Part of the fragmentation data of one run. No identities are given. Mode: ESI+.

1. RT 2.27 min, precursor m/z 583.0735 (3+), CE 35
# m/z,Rel. Int.
147.7630,20
164.2414,18
173.4594,100
177.1112,53
247.1680,19
347.1212,20
373.9279,21
526.4473,23
542.7633,28
610.7138,24
642.5611,26
642.6965,22
667.7285,23
709.8380,22

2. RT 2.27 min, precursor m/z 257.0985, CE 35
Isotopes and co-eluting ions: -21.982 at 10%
# m/z,Rel. Int.
57.0695,9
60.0803,46
61.0837,13
76.8978,8
257.0984,100

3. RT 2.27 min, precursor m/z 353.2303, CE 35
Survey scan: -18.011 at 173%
# m/z,Rel. Int.
81.0693,30
91.9537,28
149.0696,29
161.0452,28
265.1177,26
353.2284,100

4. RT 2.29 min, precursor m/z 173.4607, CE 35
# m/z,Rel. Int.
52.6149,37
54.6008,42
60.6145,41
91.5481,41
102.2586,36
112.1953,36
131.4063,39
147.3311,38
147.3397,73
147.3501,57
147.3605,77
147.3698,46
163.6995,44
173.4601,100

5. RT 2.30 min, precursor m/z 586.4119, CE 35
# m/z,Rel. Int.
89.0593,98
92.8649,85
98.1103,91
195.0356,99
351.1917,100
578.1450,95

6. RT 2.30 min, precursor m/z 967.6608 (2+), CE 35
# m/z,Rel. Int.
173.4562,26
173.4659,20
175.0956,8
177.1112,25
199.1245,9
221.1372,14
243.1507,7
265.1644,6
341.3404,12
385.3673,10
959.1461,17
967.6597,100
1400.8461,7
1521.0492,7

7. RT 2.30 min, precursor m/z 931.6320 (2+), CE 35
# m/z,Rel. Int.
173.4619,7
177.1111,38
221.1369,17
229.6508,9
265.1630,9
313.3088,11
923.1166,12
931.6294,100
1312.7911,8
1316.9137,7
1360.9404,8
1493.0215,8
1537.0504,8
1625.0977,7

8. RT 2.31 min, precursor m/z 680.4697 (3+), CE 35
# m/z,Rel. Int.
173.4589,23
177.1113,100
199.1244,33
221.1374,38
243.1502,15
265.1642,23
341.3411,22
353.2165,27
385.3650,19
546.8392,17
664.4545,29
672.9774,21
829.5211,15
1080.7952,17

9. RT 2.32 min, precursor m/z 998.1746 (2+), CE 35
# m/z,Rel. Int.
173.4534,17
173.4635,100
177.1113,21
221.1376,16
313.3101,14
357.3362,9
397.2401,8
722.4525,10
725.9633,8
835.6923,8
944.6318,10
989.6588,18
998.1713,96
1449.9706,10

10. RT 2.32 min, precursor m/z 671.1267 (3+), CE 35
# m/z,Rel. Int.
173.4602,40
175.0957,14
177.1113,100
199.1245,30
221.1376,65
229.6505,15
243.1504,25
265.1629,16
313.3090,19
341.7759,19
353.2162,21
357.3347,19
888.1053,19
910.1207,18

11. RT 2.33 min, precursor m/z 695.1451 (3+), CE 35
# m/z,Rel. Int.
173.4547,24
173.4638,81
177.1114,100
178.1147,16
199.1242,36
221.1375,60
221.6390,19
243.1507,16
265.1635,18
309.1904,20
341.3411,20
356.7912,15
679.4097,55
690.4695,18

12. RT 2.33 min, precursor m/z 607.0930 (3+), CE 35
# m/z,Rel. Int.
155.0984,31
173.4620,100
177.1113,96
221.1373,66
229.6504,30
263.8077,25
289.7064,25
452.2617,28
555.5469,25
591.3568,84
657.5355,28
672.9807,30
744.2621,33
1131.1150,27

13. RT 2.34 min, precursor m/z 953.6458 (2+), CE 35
# m/z,Rel. Int.
173.4638,34
177.1114,55
206.5135,18
221.1374,24
308.8261,20
386.9073,20
548.4883,20
562.1089,21
708.6210,18
742.0700,22
946.1292,54
946.6252,30
955.1488,100
1187.8542,20

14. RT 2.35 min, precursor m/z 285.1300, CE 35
# m/z,Rel. Int.
57.0696,11
59.0600,9
70.0646,21
87.0757,7
116.0701,19
161.9328,6
222.8371,7
230.7865,7
274.1195,7
285.1298,100

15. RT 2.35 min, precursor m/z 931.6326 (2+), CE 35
# m/z,Rel. Int.
173.4586,18
177.1113,38
199.1249,8
221.1373,10
265.1635,9
341.7754,10
353.2179,9
357.3359,9
371.2292,8
920.8431,8
931.6301,100
1066.1482,9
1208.2911,10
1312.8024,10

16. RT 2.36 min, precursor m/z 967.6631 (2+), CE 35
# m/z,Rel. Int.
173.4626,100
177.1114,24
265.9622,8
267.9747,7
341.3399,13
391.5600,8
494.4324,7
681.2086,9
959.1476,19
959.6500,9
967.6594,22
1861.1083,9
1888.8658,9
1935.2809,8

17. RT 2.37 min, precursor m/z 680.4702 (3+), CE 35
# m/z,Rel. Int.
173.4637,29
177.1111,100
199.1240,23
221.1369,62
265.1629,26
385.3664,37
496.2682,39
552.3309,39
608.3909,24
664.4545,62
672.9791,56
960.5887,40
1124.8191,27
1168.8350,24

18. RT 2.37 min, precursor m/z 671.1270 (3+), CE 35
# m/z,Rel. Int.
173.4557,86
173.4654,97
177.1114,100
221.1374,43
229.6512,13
243.1508,24
251.6630,19
265.1631,18
309.1877,21
313.3086,24
357.3352,13
803.0554,16
1074.2822,17
1868.7607,13

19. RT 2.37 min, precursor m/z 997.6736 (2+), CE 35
# m/z,Rel. Int.
173.4599,23
175.0955,23
177.1113,73
199.1239,17
221.1377,44
229.6503,13
313.3089,23
357.3368,17
989.6623,39
997.6759,100
1401.8593,14
1488.8954,13
1626.1040,18
1670.1224,15

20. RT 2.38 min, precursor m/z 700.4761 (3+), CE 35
# m/z,Rel. Int.
173.4585,66
177.1112,100
199.1242,25
221.1372,54
229.6508,16
243.1507,19
251.6639,16
265.1637,17
309.1901,15
313.3092,21
357.3333,14
683.5294,26
820.0114,15
909.6223,11

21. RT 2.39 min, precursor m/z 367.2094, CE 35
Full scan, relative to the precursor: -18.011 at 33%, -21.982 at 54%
# m/z,Rel. Int.
61.9036,22
67.0539,28
204.9926,29
258.0401,30
261.7263,27
367.2083,100

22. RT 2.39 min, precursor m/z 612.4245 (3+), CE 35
# m/z,Rel. Int.
147.3482,38
147.3575,52
147.3657,27
147.3745,34
147.3825,25
173.4622,41
177.1111,78
221.1372,39
327.1991,24
466.4469,26
595.3474,28
595.4753,100
809.3503,26
1546.4907,29

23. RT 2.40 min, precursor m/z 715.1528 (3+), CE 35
# m/z,Rel. Int.
173.4539,44
173.4651,67
177.1115,100
199.1244,43
221.1375,64
229.6502,17
243.1502,18
251.6640,19
265.1636,23
313.3084,28
353.2151,22
357.3359,19
363.7900,19
1250.5826,17

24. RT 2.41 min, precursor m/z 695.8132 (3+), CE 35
# m/z,Rel. Int.
173.4643,69
177.1115,100
199.1249,56
199.3232,44
225.1277,43
229.6508,54
244.7885,42
311.8423,49
337.3179,42
960.5745,48
1004.5224,50
1797.2490,58

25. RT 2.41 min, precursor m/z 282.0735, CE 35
# m/z,Rel. Int.
87.0433,47
159.9135,57
218.1118,100
261.9573,42
282.0737,72

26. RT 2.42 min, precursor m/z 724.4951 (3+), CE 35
# m/z,Rel. Int.
173.4446,17
173.4534,62
173.4651,100
177.1109,39
221.1373,21
276.5145,14
309.1905,14
316.7643,15
408.3563,15
443.3737,16
589.6882,14
785.3311,16
965.3908,17
1260.5103,21

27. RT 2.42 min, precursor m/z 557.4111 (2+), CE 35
# m/z,Rel. Int.
131.0696,26
133.0852,99
139.6727,20
173.4633,100
177.1112,39
221.1366,25
234.3084,20
236.5253,23
264.6207,21
278.7975,24
298.9140,22
451.7308,23
697.5650,24
711.6730,23

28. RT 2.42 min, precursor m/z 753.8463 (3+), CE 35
# m/z,Rel. Int.
173.4641,92
177.1113,100
221.1375,59
246.3997,44
355.7901,54
493.3570,49
691.8785,45
753.8500,47
874.8327,47
1043.7911,49
1299.5526,44
1455.2885,44
1613.0258,43
1976.1746,45

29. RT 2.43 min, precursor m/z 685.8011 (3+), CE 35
# m/z,Rel. Int.
173.4569,100
173.4664,52
175.8625,12
177.1111,18
259.0199,11
309.9497,12
310.6830,12
311.8580,11
337.3170,12
353.2138,11
501.1792,12
624.4026,11
885.7098,13
1444.2864,14

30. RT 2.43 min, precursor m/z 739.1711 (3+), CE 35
# m/z,Rel. Int.
173.4625,100
177.1113,21
206.2184,9
215.8066,10
221.1377,15
373.0954,9
382.5992,9
385.3624,8
492.1412,9
736.6373,11
794.8199,9
1034.2076,10
1113.9255,12
1277.8270,9

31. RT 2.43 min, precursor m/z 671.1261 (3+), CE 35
# m/z,Rel. Int.
173.4570,100
173.4665,44
177.1111,14
301.9138,9
338.7920,8
349.6982,10
524.4351,9
547.4120,10
561.9490,8
828.5021,9
930.9374,11
1474.4213,13
1598.9957,9
1857.5515,11

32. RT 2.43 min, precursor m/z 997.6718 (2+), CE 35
# m/z,Rel. Int.
168.5128,46
168.8081,51
173.4618,85
199.1619,53
228.5258,46
234.7866,55
239.0147,56
251.6888,50
378.2520,56
997.6817,94
1027.4543,73
1755.2682,63
1792.7971,62
1916.0782,100

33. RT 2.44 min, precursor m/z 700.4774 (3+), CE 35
# m/z,Rel. Int.
173.4612,100
177.1116,17
221.1375,14
238.2463,7
257.3543,7
270.3150,8
329.3604,8
443.0364,8
503.1236,7
595.8877,11
786.3485,8
931.6335,11
1228.8490,9
1321.5963,9

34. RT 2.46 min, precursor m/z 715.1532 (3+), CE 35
# m/z,Rel. Int.
173.4583,100
177.1112,38
216.8043,10
221.1372,27
243.1508,13
251.4570,10
265.1630,11
353.2204,10
633.5131,12
642.2820,12
669.4197,11
727.3660,10
979.8580,12
1364.3973,12

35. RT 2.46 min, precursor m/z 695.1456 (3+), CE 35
# m/z,Rel. Int.
173.4579,68
177.1112,100
204.1272,35
221.1378,83
242.5481,32
258.4661,41
267.6370,40
320.3589,37
341.3407,44
435.3449,45
1133.5930,43
1387.7258,43
1474.3623,66
1579.6438,45

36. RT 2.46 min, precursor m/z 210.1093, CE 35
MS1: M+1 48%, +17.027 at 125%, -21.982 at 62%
# m/z,Rel. Int.
54.9609,58
55.9765,52
111.0910,100
201.0652,56

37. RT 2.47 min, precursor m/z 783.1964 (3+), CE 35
# m/z,Rel. Int.
173.4575,100
177.1113,59
187.7272,19
214.4577,19
221.1374,32
243.1698,27
353.2141,27
393.0796,26
783.1917,46
1249.5414,26
1297.8438,25
1312.8110,26

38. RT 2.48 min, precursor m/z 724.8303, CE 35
# m/z,Rel. Int.
87.0442,41
89.0598,100
102.0677,8
119.9652,7
129.9247,7
133.0861,56
148.9674,7
177.1125,31
184.1412,7
221.1393,10
292.1854,7
385.7399,8
540.9515,7
665.1683,7

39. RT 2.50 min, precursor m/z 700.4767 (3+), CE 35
# m/z,Rel. Int.
173.4548,29
173.4638,100
177.1114,20
221.1376,10
269.1544,11
309.2107,10
425.7081,10
473.4559,11
683.5270,34
770.1243,12
858.9692,11
902.1691,11
1850.2676,12
1916.0176,13

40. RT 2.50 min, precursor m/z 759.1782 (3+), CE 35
# m/z,Rel. Int.
156.5295,37
163.9632,42
173.4618,100
177.1113,72
208.3050,35
221.1370,98
254.1087,42
260.2482,42
281.0506,36
361.0306,42
771.5784,53
1503.7905,52
1754.8698,47

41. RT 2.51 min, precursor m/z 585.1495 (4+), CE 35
# m/z,Rel. Int.
173.4616,100
177.1111,88
234.0645,55
235.4739,65
285.6929,61
371.2275,91
1565.1102,86

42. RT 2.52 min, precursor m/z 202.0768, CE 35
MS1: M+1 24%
# m/z,Rel. Int.
58.0648,8
75.9854,3
202.0768,100

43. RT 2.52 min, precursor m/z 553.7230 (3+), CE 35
# m/z,Rel. Int.
147.3426,41
147.3515,43
147.3607,64
147.3780,37
173.4598,86
221.1376,43
355.0691,74
371.1010,100
402.4738,39
442.3244,40
448.2312,40
634.0551,44
657.2205,39
1617.3405,40

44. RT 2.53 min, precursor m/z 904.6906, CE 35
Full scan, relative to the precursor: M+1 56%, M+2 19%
# m/z,Rel. Int.
133.0850,93
161.0625,54
181.8518,63
263.3069,65
300.1643,73
452.2664,70
494.0044,70
531.0701,93
606.5511,100
621.7496,72
696.8388,77

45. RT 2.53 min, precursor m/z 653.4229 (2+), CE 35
# m/z,Rel. Int.
133.0851,20
173.4544,19
173.4639,56
227.1996,100
228.2031,7
249.0134,6
524.6219,7
636.3867,14
638.7211,9
777.6379,7
808.7365,7
922.3099,7
1045.5925,13
1062.6350,8

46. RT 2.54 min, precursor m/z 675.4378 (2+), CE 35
# m/z,Rel. Int.
133.0852,15
173.4548,8
173.4637,17
177.1114,7
227.1996,100
228.2028,4
323.1277,5
420.6259,5
696.3762,5
805.9268,5
988.1022,5
1089.6176,7
1106.6495,10
1289.1671,4

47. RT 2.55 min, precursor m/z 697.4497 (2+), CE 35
# m/z,Rel. Int.
133.0853,14
148.7568,4
173.4600,19
212.5250,4
227.1996,100
256.3727,5
287.1473,6
364.8501,5
375.2005,5
720.4523,4
834.1317,6
1133.6471,8
1301.3909,5
1316.9757,5

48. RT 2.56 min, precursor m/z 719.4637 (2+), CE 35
# m/z,Rel. Int.
133.0854,13
148.9332,4
162.2541,4
173.4622,48
177.1111,7
227.1997,100
228.2028,8
228.6137,4
252.1911,4
320.4200,4
485.0602,5
612.1003,5
1017.9000,4
1177.6794,6

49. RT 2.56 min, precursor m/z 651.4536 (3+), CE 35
# m/z,Rel. Int.
173.4592,100
177.1109,14
215.9576,9
221.1372,10
229.1534,13
243.7533,9
243.8570,9
298.3474,11
304.1198,8
352.2217,17
423.2581,22
452.2361,10
964.7882,11
1916.0013,11

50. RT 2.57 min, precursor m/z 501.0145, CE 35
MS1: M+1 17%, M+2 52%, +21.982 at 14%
# m/z,Rel. Int.
107.1176,44
116.0522,73
117.0904,100
127.9874,42
191.7726,43
211.9843,44
212.1270,43
215.0462,42
243.9497,42
252.1808,44
354.1964,51
386.7734,48

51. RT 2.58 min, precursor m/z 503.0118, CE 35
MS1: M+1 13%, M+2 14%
# m/z,Rel. Int.
73.0280,94
86.0958,100
89.0593,100
116.0523,88
180.7909,69
180.9329,77
188.9409,81
263.8114,72
270.2851,82
376.9622,80
503.0144,73

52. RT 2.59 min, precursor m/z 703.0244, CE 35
# m/z,Rel. Int.
85.1013,9
87.0443,28
89.0598,100
122.1623,9
133.0862,59
177.1125,32
186.0540,8
199.1264,8
320.0327,24
349.4139,8
383.9927,10
423.0218,9
521.6802,8
646.7336,10

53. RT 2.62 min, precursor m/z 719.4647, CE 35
# m/z,Rel. Int.
85.8704,14
89.0598,57
133.0859,38
154.0644,19
187.1419,19
227.2012,100
237.0750,20
249.8576,17
338.3910,17
343.0880,16
537.4863,19
680.0278,18

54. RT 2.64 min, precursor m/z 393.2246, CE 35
# m/z,Rel. Int.
69.0516,57
70.0644,58
89.0590,78
155.0089,100
209.8864,60
220.1763,97

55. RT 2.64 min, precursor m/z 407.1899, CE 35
# m/z,Rel. Int.
69.8969,8
83.0490,10
86.0959,11
106.0373,10
135.8415,12
136.0754,14
203.1935,11
300.3201,9
329.1404,11
365.7910,10
407.1906,100

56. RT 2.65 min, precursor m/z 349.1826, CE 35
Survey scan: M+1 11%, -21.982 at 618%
# m/z,Rel. Int.
67.0539,53
70.0648,100
88.9513,46
98.0595,78
120.0803,51
121.0830,44
126.0544,63
176.9498,48
220.1769,82
228.2326,50
270.8429,47

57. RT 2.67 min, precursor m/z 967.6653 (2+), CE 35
# m/z,Rel. Int.
158.2435,39
163.4533,41
173.4558,100
173.4645,89
192.5886,71
203.9866,43
208.1125,51
390.5096,57
838.0294,66
1570.9559,74

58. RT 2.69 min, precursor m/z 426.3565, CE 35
# m/z,Rel. Int.
69.0338,44
70.0647,100
72.0806,40
86.0959,47
146.0694,42
278.6907,40
325.7311,43
426.3589,54

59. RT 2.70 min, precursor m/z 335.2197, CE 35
# m/z,Rel. Int.
100.8799,27
110.0370,37
120.0802,100
168.8728,31
198.8729,34
220.0086,33
236.1830,29
305.0163,32
328.2812,37

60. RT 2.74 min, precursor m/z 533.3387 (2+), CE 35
# m/z,Rel. Int.
133.0853,100
173.4609,52
177.1113,54
199.1242,20
221.1375,21
229.6507,11
265.1633,10
278.1467,16
309.1900,10
353.2154,8
516.3124,10
740.4617,9
767.4608,8
784.4838,8

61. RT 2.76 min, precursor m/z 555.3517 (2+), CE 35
# m/z,Rel. Int.
133.0853,100
134.0886,16
173.4570,29
173.4650,30
177.1113,46
221.1377,27
232.6017,19
240.9058,16
291.7173,17
338.3503,16
371.2271,23
738.7188,18
1051.5908,17
1080.6858,19

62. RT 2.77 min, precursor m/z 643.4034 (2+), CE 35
# m/z,Rel. Int.
117.0904,7
133.0853,100
155.0983,9
177.1113,43
199.1244,16
221.1373,30
229.6505,8
243.1502,8
309.1887,8
353.2158,9
635.3912,8
916.5646,8
960.5910,8
1004.6154,10

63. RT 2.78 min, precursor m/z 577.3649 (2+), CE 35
# m/z,Rel. Int.
133.0853,100
134.0888,15
154.3733,10
173.4577,80
173.4670,18
177.1114,48
186.4152,10
221.1371,26
282.6833,10
286.6309,10
309.1458,11
569.3519,31
687.2184,11
964.1010,12

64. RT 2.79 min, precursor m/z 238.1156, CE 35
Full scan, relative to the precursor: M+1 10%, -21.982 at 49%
# m/z,Rel. Int.
70.0648,6
79.9362,4
86.0597,4
93.0442,3
119.8973,4
120.8793,4
238.1154,100

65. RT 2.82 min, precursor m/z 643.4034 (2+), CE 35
# m/z,Rel. Int.
133.0853,44
145.9147,10
173.4585,100
173.4676,24
177.1111,14
196.5622,10
232.0935,11
240.6160,10
259.6795,10
268.1357,11
439.0578,11
519.1052,10
548.3059,11
899.5497,12

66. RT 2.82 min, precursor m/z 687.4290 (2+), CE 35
# m/z,Rel. Int.
133.0853,100
173.4633,100
177.1114,57
199.1246,22
221.1379,22
243.1506,19
265.1639,18
315.0475,15
353.2155,20
430.9394,19
543.1771,16
787.6879,17
1004.6157,19
1093.6687,25

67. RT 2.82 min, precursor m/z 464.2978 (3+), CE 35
# m/z,Rel. Int.
133.0852,100
173.4548,18
173.4639,47
177.1112,44
199.1244,14
221.1374,17
221.8197,11
243.1502,16
366.2639,11
447.4044,20
556.9050,11
577.6523,10
1091.4254,12
1217.0138,11

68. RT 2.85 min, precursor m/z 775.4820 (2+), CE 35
# m/z,Rel. Int.
133.0852,100
173.4638,7
175.0957,9
177.1112,45
199.1246,12
221.1375,33
243.1506,9
309.1897,7
353.2164,8
766.9702,8
767.4695,14
775.4815,14
1004.6141,7
1180.7238,8

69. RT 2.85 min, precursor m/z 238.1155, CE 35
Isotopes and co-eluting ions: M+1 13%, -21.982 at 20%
# m/z,Rel. Int.
61.9128,5
69.9459,4
70.0646,8
76.9424,4
98.0597,6
112.8578,5
238.1153,100

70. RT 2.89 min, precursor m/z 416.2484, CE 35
# m/z,Rel. Int.
89.0591,77
92.0980,74
93.9919,74
112.8598,82
205.2355,100
236.8997,91
368.3891,80

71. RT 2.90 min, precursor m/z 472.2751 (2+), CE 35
# m/z,Rel. Int.
173.4583,100
206.0706,15
227.1381,33
251.0712,14
259.8830,15
264.3175,15
284.1591,55
285.1623,31
355.1968,32
356.1995,44
367.1199,16
386.1766,14
411.9467,15
413.6374,15

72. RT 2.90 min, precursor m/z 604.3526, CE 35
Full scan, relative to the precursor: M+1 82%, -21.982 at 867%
# m/z,Rel. Int.
89.0592,100
89.8929,58
143.1244,51
165.9379,51
269.1068,68
394.4194,66
587.3247,62

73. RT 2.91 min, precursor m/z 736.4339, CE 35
# m/z,Rel. Int.
89.0592,100
112.9757,41
121.0131,44
133.0850,67
302.1399,65
312.0439,70
378.6538,73
476.4806,87

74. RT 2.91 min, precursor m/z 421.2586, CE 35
# m/z,Rel. Int.
76.0788,60
89.0593,100
108.8662,47
133.0854,89
198.8754,48
318.1813,53

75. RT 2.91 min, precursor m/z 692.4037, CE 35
# m/z,Rel. Int.
89.0593,35
133.0854,49
184.0725,100
266.9258,33
457.6636,31

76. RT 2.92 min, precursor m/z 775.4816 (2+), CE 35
# m/z,Rel. Int.
131.0697,12
133.0853,100
146.0930,8
173.4584,72
173.4677,11
177.1113,36
199.1243,11
221.1377,26
283.1747,7
353.2160,12
767.4696,9
775.4844,13
1224.7506,8
1357.8290,8

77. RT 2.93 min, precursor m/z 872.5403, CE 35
# m/z,Rel. Int.
95.9709,47
133.0848,61
134.9005,64
138.0308,59
174.9285,83
191.1635,67
320.7993,79
674.0237,100

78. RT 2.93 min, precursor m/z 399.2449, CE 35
# m/z,Rel. Int.
296.2935,100

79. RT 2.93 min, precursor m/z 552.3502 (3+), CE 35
# m/z,Rel. Int.
147.3406,28
147.3488,29
147.3591,31
147.3680,33
173.4575,31
173.4650,35
177.1113,100
199.1248,62
221.1373,85
265.1640,32
353.2174,24
760.1877,24
812.8171,23
1060.7625,26

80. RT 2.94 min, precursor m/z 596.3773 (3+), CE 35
# m/z,Rel. Int.
173.4560,100
173.4658,92
177.1114,45
199.1242,25
221.1376,14
221.6383,15
251.6621,15
265.1637,14
309.1910,17
505.7019,18
547.7626,14
1191.4242,14
1283.5112,13
1380.4818,15

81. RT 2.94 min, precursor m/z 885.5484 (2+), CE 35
# m/z,Rel. Int.
173.4584,100
177.1112,26
221.1373,14
342.9843,9
365.2506,10
376.1349,8
503.2920,8
588.2178,9
735.2616,9
877.0285,19
885.5421,21
975.0201,8
1268.7565,10
1356.8270,9

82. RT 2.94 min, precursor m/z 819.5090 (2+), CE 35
# m/z,Rel. Int.
147.3404,47
147.3492,66
147.3567,71
147.3672,85
147.3763,80
173.4609,100
177.1110,84
221.1364,54
324.9155,49
421.2912,47
587.1447,48
811.4951,70
1033.7543,61
1431.7869,56

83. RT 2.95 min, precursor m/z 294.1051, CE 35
# m/z,Rel. Int.
61.9225,46
62.8958,42
63.8975,50
78.0063,47
109.9258,45
120.0803,74
148.1508,46
151.0858,52
174.0797,46
253.0135,100
294.1055,66

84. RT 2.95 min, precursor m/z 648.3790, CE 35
# m/z,Rel. Int.
86.9396,75
86.9474,80
108.9181,77
114.8581,84
135.9307,82
150.1621,82
202.8959,79
293.0882,91
300.3398,79
355.3178,81
403.3787,100
455.9645,81

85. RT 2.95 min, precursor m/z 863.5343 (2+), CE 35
# m/z,Rel. Int.
173.4553,62
173.4649,100
177.1113,59
199.1243,11
204.9295,11
221.1375,25
427.7088,11
505.6725,12
521.3533,13
544.8586,11
835.4731,12
855.5123,15
1124.7781,13
1347.1470,13

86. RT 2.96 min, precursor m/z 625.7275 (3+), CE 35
# m/z,Rel. Int.
173.4582,100
177.1115,96
199.1243,50
207.6379,21
221.1373,54
221.6387,15
229.6508,26
243.6514,15
265.1636,30
620.0571,16
723.4299,15
955.9064,16
1202.1472,14
1610.2561,14

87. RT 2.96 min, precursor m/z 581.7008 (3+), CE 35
# m/z,Rel. Int.
147.3428,29
147.3517,30
147.3598,52
147.3689,22
173.4624,42
177.1114,100
199.1248,50
216.7220,23
221.1374,72
243.1508,22
262.3179,20
265.1629,32
273.6762,22
820.9875,25

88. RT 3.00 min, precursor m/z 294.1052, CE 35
# m/z,Rel. Int.
62.0572,23
74.0630,28
89.0324,27
99.8564,30
100.0636,28
102.9970,28
151.0850,33
161.8362,30
167.8314,25
179.0805,31
213.1052,27
234.7440,27
294.1046,100

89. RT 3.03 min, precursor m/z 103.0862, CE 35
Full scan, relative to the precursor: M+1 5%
# m/z,Rel. Int.
86.0596,100

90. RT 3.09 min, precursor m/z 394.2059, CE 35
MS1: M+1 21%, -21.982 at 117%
# m/z,Rel. Int.
70.0647,4
79.9275,2
89.0590,7
133.0849,3
172.1534,2
177.8395,3
195.1214,10
250.1156,3
349.1837,5
376.1932,6
394.2051,100

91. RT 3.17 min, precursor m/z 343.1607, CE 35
# m/z,Rel. Int.
70.0647,100
72.0804,61
119.9904,32
125.1296,32
129.1015,66
240.2313,97
295.3677,27
337.4172,32

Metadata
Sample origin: Homo sapiens
Acquired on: Obitrap ID-X Tribrid
Study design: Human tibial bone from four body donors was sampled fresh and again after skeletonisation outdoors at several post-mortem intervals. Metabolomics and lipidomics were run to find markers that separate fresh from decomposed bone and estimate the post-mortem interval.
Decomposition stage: Fresh
Material: tibial bone
Method: HILIC, positive ESI, metabolomics
Time: 2-10 days (fresh, pre-placement)
Clinical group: deceased body donor
Project: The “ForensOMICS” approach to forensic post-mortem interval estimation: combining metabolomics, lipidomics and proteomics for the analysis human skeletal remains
